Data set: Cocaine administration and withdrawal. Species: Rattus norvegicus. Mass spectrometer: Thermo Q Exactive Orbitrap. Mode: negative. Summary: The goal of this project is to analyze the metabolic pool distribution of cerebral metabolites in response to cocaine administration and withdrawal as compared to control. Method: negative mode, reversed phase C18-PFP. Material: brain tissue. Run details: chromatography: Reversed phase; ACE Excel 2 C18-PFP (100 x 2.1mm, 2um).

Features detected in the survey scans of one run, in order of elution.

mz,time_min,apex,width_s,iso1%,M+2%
924.2,5.51,8.4e3,2,-,-
423.5,5.52,1.8e4,3,-,-
425.0,5.52,1.7e4,5,-,-
914.1,5.52,1.6e4,4,-,-
917.6,5.52,1.6e4,2,-,-
312.4,5.52,1.2e4,4,-,-
95.0,5.52,9.5e3,3,-,-
631.2,5.52,9.5e3,2,-,-
589.7,5.52,8.4e3,2,-,-
165.1,5.52,5.9e3,2,-,-
339.2,5.52,3.5e4,3,-,-
981.7,5.52,9.9e3,3,-,-
806.6,5.52,8.8e3,3,-,-
419.5,5.52,8.2e3,3,-,-
867.7,5.52,5.9e3,5,-,-
701.6,5.52,5.8e3,2,-,-
891.3,5.53,2.8e4,6,-,-
603.3,5.53,1.4e4,2,-,-
159.0,5.53,8.4e3,6,-,-
221.2,5.53,7.9e3,5,-,-
908.4,5.53,7.1e3,4,-,-
399.5,5.53,7.0e3,3,-,-
190.3,5.53,6.5e3,2,-,-
237.3,5.53,6.4e3,2,-,-
219.3,5.53,6.1e3,4,-,-
860.3,5.54,3.8e4,8,-,-
900.4,5.54,3.6e4,5,-,-
878.3,5.54,3.3e4,6,-,-
899.2,5.54,2.3e4,2,-,-
372.3,5.54,2.1e4,2,-,-
533.0,5.54,1.9e4,2,-,-
398.6,5.54,1.2e4,3,-,-
946.4,5.54,1.1e4,3,-,-
251.1,5.54,7.2e3,2,-,-
623.0,5.54,6.7e3,3,-,-
371.3,5.54,5.7e3,5,-,-
943.0,5.54,1.3e4,7,-,-
941.6,5.54,9.8e3,4,-,-
992.6,5.54,9.3e3,4,-,-
797.4,5.54,8.4e3,4,-,-
931.9,5.54,8.1e3,2,-,-
699.4,5.54,8.0e3,5,-,-
436.4,5.54,6.0e3,5,-,-
900.1,5.55,3.9e4,3,-,-
382.1,5.55,2.8e4,2,-,-
325.4,5.55,2.0e4,4,-,-
651.7,5.55,1.8e4,4,-,-
933.6,5.55,1.3e4,8,-,-
93.0,5.55,1.2e4,4,-,-
865.3,5.55,1.1e4,4,-,-
304.3,5.55,8.3e3,3,-,-
920.5,5.55,7.3e3,2,-,-
988.6,5.55,6.8e3,4,-,-
850.6,5.56,4.0e4,5,-,-
895.3,5.56,4.0e4,7,56,-
555.5,5.56,3.5e4,3,-,-
616.0,5.56,3.2e4,1,-,-
898.4,5.56,2.3e4,6,-,-
960.0,5.56,1.3e4,5,68,-
993.8,5.56,1.2e4,3,52,-
599.4,5.56,9.4e3,5,-,-
591.7,5.56,7.3e3,3,-,-
796.0,5.56,6.6e3,2,-,-
957.7,5.57,2.0e4,5,-,-
855.6,5.57,1.3e4,2,-,-
688.8,5.57,1.2e4,4,-,-
925.5,5.57,1.1e4,1,-,-
975.2,5.57,8.9e3,4,-,-
563.7,5.57,8.4e3,4,-,-
749.8,5.57,6.7e3,4,-,-
554.6,5.57,6.0e3,2,-,-
433.4,5.57,2.9e4,2,-,-
394.5,5.57,2.9e4,4,-,-
917.9,5.57,1.9e4,4,-,-
884.8,5.57,1.9e4,4,-,-
973.8,5.57,1.8e4,2,-,-
773.7,5.57,1.7e4,4,-,-
812.8,5.57,1.7e4,4,44,-
241.3,5.57,1.3e4,5,-,-
763.5,5.57,1.3e4,3,-,-
329.4,5.57,1.2e4,3,-,-
197.1,5.57,1.0e4,7,-,-
985.5,5.57,9.1e3,8,-,-
228.5,5.57,8.2e3,4,-,-
575.5,5.57,7.2e3,5,-,-
909.0,5.57,6.9e3,4,-,-
836.5,5.58,3.7e4,2,-,-
649.6,5.58,3.3e4,4,-,-
964.9,5.58,3.1e4,2,-,-
745.1,5.58,2.9e4,3,-,-
416.3,5.58,2.7e4,3,-,-
667.6,5.58,2.4e4,2,-,-
430.8,5.58,2.3e4,2,-,-
844.6,5.58,2.0e4,4,-,-
439.3,5.58,1.7e4,3,-,-
783.7,5.58,1.7e4,4,-,-
682.6,5.58,1.5e4,3,-,-
172.4,5.58,1.4e4,4,-,-
480.5,5.58,1.2e4,7,-,-
377.2,5.58,1.2e4,3,-,-
